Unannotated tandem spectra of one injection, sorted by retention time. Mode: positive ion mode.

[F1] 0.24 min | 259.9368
56.9652,9.4;69.0451,5.8;74.9312,6.7;80.9481,6.0;84.9598,21.9;98.9752,15.5;116.9859,4.7;131.0015,62.9;
148.8991,5.5;149.0121,100.0;150.0156,5.3;158.9279,25.7;166.9781,26.3;167.0227,16.2;172.0279,17.1;176.9382,14.2;
177.0071,17.7;184.9433,8.8;184.9888,35.5;202.9537,36.1;203.0224,4.3;208.0047,8.8;214.9535,5.7;218.9479,8.5;
220.9647,5.9;221.0331,23.0;222.8998,4.6;223.0491,51.6;224.0521,7.6;232.9644,59.4;237.0054,4.8;239.0438,6.8;
240.9103,8.5;240.9464,8.3;242.9825,4.2;250.9749,34.0

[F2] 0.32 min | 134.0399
56.9653,53.5;57.9352,4.2;72.9374,7.6;73.9378,3.0;74.9378,46.5;75.9356,2.1;82.0176,31.8;84.9598,29.3;
85.0508,2.7;86.0963,2.9;90.9475,3.4;91.0228,100.0;92.9003,3.7;92.9482,18.0;97.0076,5.8;97.9914,6.4;
98.0306,9.1;98.0964,2.4;98.9754,6.4;100.0280,16.7;100.9910,2.9;102.9702,3.5;106.0651,6.5;111.0235,7.9;
113.9636,2.8;114.0389,9.1;115.9640,52.7;116.9624,2.1;116.9718,4.6;116.9858,4.7;119.0015,3.5;120.0236,13.4;
127.0727,5.7;134.0391,7.9

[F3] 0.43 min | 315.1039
71.8879,5.6;89.0717,5.0;170.9961,12.8;189.0070,51.4;207.0170,9.4;212.0232,10.9;275.0802,8.9;315.1031,100.0

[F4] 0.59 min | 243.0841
56.9652,3.5;69.0452,5.1;84.9599,23.7;143.0951,4.0;175.0280,15.5;193.0381,7.2;203.0228,7.3;240.1947,3.5;
243.0837,100.0

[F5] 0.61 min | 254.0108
69.0452,3.4;70.9583,4.4;72.9375,11.6;84.9596,2.2;90.9477,12.4;100.0279,2.4;108.9583,3.3;113.9637,3.8;
126.9841,22.4;128.9635,4.0;144.9949,20.3;156.1022,5.0;168.9942,3.3;187.0052,12.8;204.0651,2.7;210.0890,2.9;
226.1503,2.2;230.9952,100.0;231.9975,3.0;245.0105,3.5;249.0049,33.7;254.0103,40.4

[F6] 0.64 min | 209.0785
69.0450,5.4;84.9597,100.0;102.9705,10.4;113.0598,2.9;120.9802,2.5;125.9862,25.6;141.0903,2.5;143.9967,22.0;
149.0596,5.3;164.1075,2.7;167.0130,6.9;184.9691,2.8;186.9659,6.2;192.1017,7.7;209.0780,31.8

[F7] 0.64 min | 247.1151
54.9129,1.3;70.9261,1.2;84.9598,2.8;85.0324,1.3;182.9561,2.0;185.0480,5.5;203.0601,1.6;215.0890,32.8;
224.9273,7.5;229.0380,10.4;247.1149,100.0

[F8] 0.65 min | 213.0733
53.0390,4.5;56.9653,3.7;70.0655,2.3;72.9375,2.4;84.9598,25.7;88.0758,27.2;88.9525,2.9;90.9033,12.4;
95.0491,4.7;110.8533,2.7;111.0439,2.6;125.0592,3.3;125.9860,4.4;131.9298,77.5;141.0004,30.7;143.9966,5.0;
149.9404,100.0;151.0754,2.4;154.9321,6.1;158.0273,10.6;163.9561,2.6;172.9426,14.1;172.9560,34.8;189.0063,4.2;
190.9529,5.6;195.1124,3.4;195.9571,3.3;213.0729,37.9

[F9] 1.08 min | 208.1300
84.9598,100.0;102.9703,11.3;120.9807,2.3;125.9862,25.8;143.9968,26.8;149.0594,4.6;167.0128,8.6;174.9852,2.4;
184.9695,10.6;190.1223,6.0;208.1334,15.2

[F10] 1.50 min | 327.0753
134.0475,24.4;141.1280,3.8;201.0438,14.5;247.1187,100.0

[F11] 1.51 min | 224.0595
56.9649,2.2;72.9375,15.9;84.9374,2.8;90.9477,3.3;102.9481,8.7;113.9638,30.7;131.9741,7.1;137.9639,9.4;
141.9587,42.8;148.9767,2.3;153.9591,24.7;155.9749,57.3;156.9826,3.7;159.9461,8.7;159.9690,29.6;160.9718,2.1;
165.0228,2.8;169.9905,2.3;173.9847,2.7;176.9807,6.7;177.9563,37.4;178.9907,9.3;182.9857,12.9;183.0327,28.4;
200.9723,48.4;201.0434,100.0;201.9736,2.4;202.0457,2.0;206.1177,2.1;207.0137,2.4;219.0539,24.4;224.0585,15.6

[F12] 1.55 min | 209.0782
84.9598,100.0;85.9633,2.4;102.9702,11.0;125.9864,26.8;143.9966,20.9;145.0002,2.1;149.0597,7.4;150.0912,7.7;
167.0127,7.6;176.9808,2.0;178.0859,9.4;186.9650,8.5;209.0784,9.9

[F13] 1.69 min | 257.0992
84.9596,14.5;140.0679,14.9;234.9222,2.6;234.9520,14.3;257.0993,100.0

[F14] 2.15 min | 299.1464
59.8959,4.4;86.0829,5.3;115.0369,6.0;160.9051,6.0;187.0630,5.8;199.0056,7.0;207.0996,21.6;217.0159,73.9;
235.0263,6.2;254.1734,7.1;259.0258,26.4;276.8990,7.6;277.0367,10.2;299.1468,100.0

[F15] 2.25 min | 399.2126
69.0450,82.7;73.0622,5.3;235.1437,10.9;399.2136,100.0

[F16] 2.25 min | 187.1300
54.9761,3.8;55.0546,4.6;55.9349,8.1;56.9654,4.4;58.0661,4.4;83.0857,19.4;86.9556,4.6;88.0216,100.0;
90.0493,4.0;96.9267,3.9;105.9351,5.2;113.0680,4.4;116.9521,8.5;117.9596,9.1;118.9676,9.2;122.9614,5.6;
134.9630,4.6;164.9835,30.2;187.1263,38.0

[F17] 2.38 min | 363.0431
58.0652,3.2;84.9597,4.7;180.0444,5.1;198.0574,3.7;208.0400,24.5;226.0491,4.0;249.0638,4.8;254.2544,3.8;
317.0364,6.1;323.0547,5.1;335.0485,43.8;353.0588,100.0;363.0443,60.2

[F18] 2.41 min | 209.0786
84.9598,100.0;85.9632,2.3;89.0599,2.6;102.9703,11.4;120.9809,2.0;125.9863,22.4;143.9969,21.4;145.0003,2.0;
149.0599,2.9;167.0128,7.8;176.1073,2.5;190.1227,14.3;191.1255,3.4;209.0784,16.7

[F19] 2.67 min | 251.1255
59.0498,2.8;69.0450,4.7;84.9598,5.7;112.1478,2.4;182.0408,2.9;187.0275,3.2;193.0836,4.3;232.9283,4.3;
234.1479,5.5;251.1256,100.0

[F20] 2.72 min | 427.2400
64.9169,3.9;69.0451,61.5;101.1047,3.6;145.9863,4.8;213.0446,6.4;231.0538,27.7;263.1753,27.2;387.1346,16.9;
427.2436,100.0

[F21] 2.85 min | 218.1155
51.9755,1.3;56.9652,2.7;136.9312,2.7;149.0121,3.2;153.9370,3.0;154.9310,3.0;154.9423,3.7;172.9402,4.3;
172.9548,14.3;176.9323,2.1;194.9432,13.0;218.1154,100.0

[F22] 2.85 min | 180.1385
56.9654,100.0;97.9914,49.6;98.9754,2.1;111.9683,2.1;116.0020,17.8;116.9722,4.5;139.0180,6.5;140.0683,3.3;
180.1381,13.7

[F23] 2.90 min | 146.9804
64.9277,22.6;64.9553,2.3;97.0077,2.9;105.9539,10.5;121.9665,2.2;122.0193,4.1;122.9700,2.1;123.0228,3.4;
123.9645,100.0;124.0150,12.3;128.9510,3.4;137.9803,3.0;146.9805,23.1

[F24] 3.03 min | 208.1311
84.9598,100.0;102.9703,11.9;125.9863,24.2;143.9969,22.9;167.0129,6.6

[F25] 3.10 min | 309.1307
50.0043,2.5;69.0450,11.3;276.1597,4.2;287.0814,4.2;290.1743,11.2;290.2090,4.5;309.1316,100.0

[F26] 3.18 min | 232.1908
56.9652,30.7;67.0543,35.7;78.9537,30.7;81.0700,54.0;84.9599,56.4;105.0703,31.1;106.0653,44.5;109.1015,35.6;
118.0657,30.9;145.9222,30.1;147.1175,32.5;169.0173,45.5;172.1516,37.7;174.1282,43.2;180.0549,50.6;187.0278,75.2;
189.0593,49.4;191.0454,31.3;208.9546,42.9;209.7794,30.9;232.1914,100.0

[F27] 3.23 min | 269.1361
56.9653,3.8;79.0544,2.1;95.0853,2.5;150.9932,2.1;169.0470,3.2;171.0332,10.0;189.0434,3.2;209.0487,13.2;
227.0592,63.2;228.0617,17.4;245.0697,100.0;246.0729,21.3;250.0752,11.2;259.0853,7.4;263.0801,35.5;264.0841,10.2;
269.1357,39.3

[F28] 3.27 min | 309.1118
59.0496,4.1;69.0452,14.7;73.0289,3.4;118.9334,2.6;119.0852,3.0;133.0870,4.1;171.0349,2.9;227.0590,40.7;
245.0474,4.7;245.0697,100.0;257.0401,3.3;263.0795,44.1;268.0860,32.5;290.1750,6.0;290.2093,5.9

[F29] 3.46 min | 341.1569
59.0494,7.2;69.0450,9.0;81.0704,6.0;89.0599,10.3;100.9047,4.9;133.0857,8.9;149.9165,4.2;158.0756,5.4;
160.2056,5.2;341.1566,100.0

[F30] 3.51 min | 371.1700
69.0453,2.2;89.0599,19.0;133.0861,10.5;371.1680,100.0

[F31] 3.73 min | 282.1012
70.9582,4.7;72.9375,5.3;126.9842,2.2;172.9900,3.6;239.0373,3.4;241.0520,17.4;241.0751,8.5;257.0474,5.6;
259.0624,100.0;259.0858,12.5;260.0653,5.2;263.2111,2.1;273.0785,5.0;277.0954,6.8;282.1021,2.0

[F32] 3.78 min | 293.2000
59.0496,4.4;69.0452,4.6;84.9599,3.9;101.0598,100.0;276.1956,10.6

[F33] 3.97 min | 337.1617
69.0449,2.4;84.9599,1.9;104.0890,1.7;109.1014,1.8;232.9295,2.9;304.1904,2.4;318.2049,3.2;319.2393,2.4;
320.2221,3.4;322.1876,2.1;337.1623,100.0

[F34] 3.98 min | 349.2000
55.8923,1.8;69.0337,2.5;69.0450,2.5;189.9559,2.5;270.0124,2.2;291.1584,3.1;332.2202,2.7;339.4171,2.3;
349.1993,100.0

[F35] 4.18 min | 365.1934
69.0450,12.8;206.9284,8.7;207.0991,7.2;224.9386,8.9;263.1246,7.3;277.1418,12.6;346.2371,10.6;347.2711,7.8;
365.1938,100.0

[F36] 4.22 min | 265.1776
69.0702,2.3;73.0288,2.2;73.9469,2.2;77.0566,1.9;81.0699,4.4;82.0736,1.8;83.0857,2.1;95.0492,3.0;
95.0857,4.4;97.0649,2.7;105.0704,2.6;109.0644,2.7;113.0596,2.4;119.0857,3.3;123.0807,3.5;223.1307,4.0;
247.1303,3.0;259.1405,2.6;265.1771,100.0

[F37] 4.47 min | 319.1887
62.9300,2.9;71.9358,3.3;80.0855,3.1;80.9967,3.0;81.0702,3.6;84.9598,4.8;237.0791,14.4;255.0905,23.7;
255.1269,4.9;266.8372,3.6;269.1538,5.8;278.1074,6.1;319.1893,100.0

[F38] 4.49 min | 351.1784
69.0451,12.4;111.1053,6.6;154.0358,7.7;170.1602,7.3;260.1511,7.5;267.1364,7.0;287.1182,18.4;293.1742,8.4;
305.1279,17.8;311.1527,9.6;343.4146,8.6;351.1768,100.0

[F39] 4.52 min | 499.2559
89.0600,3.6;239.0948,3.2;251.0966,6.6;269.1061,34.5;287.1163,100.0;287.1486,3.3;288.1204,7.3;301.1322,2.1;
305.1268,77.6;306.1304,2.4;310.1327,28.7;311.1375,2.4;319.1399,2.1;328.1427,10.7;351.1600,2.7;499.2521,42.3

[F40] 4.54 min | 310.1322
55.0549,3.2;59.9548,2.6;67.0547,4.9;69.0701,3.3;71.0492,3.6;81.0701,7.7;84.9602,2.9;93.0701,4.6;
95.0852,3.3;97.0647,4.5;105.0702,3.6;107.0855,3.1;109.1013,3.3;125.0594,4.1;133.1013,4.5;139.0755,3.5;
149.0962,3.4;151.0746,5.4;213.0802,12.1;221.1151,36.6;223.0934,3.7;227.0394,3.2;239.0953,15.0;251.0946,13.8;
257.1068,5.4;269.1060,70.8;270.1094,3.0;273.1884,3.4;275.2018,5.9;287.1163,100.0;291.2457,3.3;292.1231,4.9;
305.1268,63.6;310.1339,37.2

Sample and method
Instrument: Q Exactive
Study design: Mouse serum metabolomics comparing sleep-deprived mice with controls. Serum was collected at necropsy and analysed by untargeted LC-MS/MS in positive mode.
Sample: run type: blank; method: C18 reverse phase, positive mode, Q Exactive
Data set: ONR Primary - plasma
Tags: sleep, GNPS, plasma, metabolomics
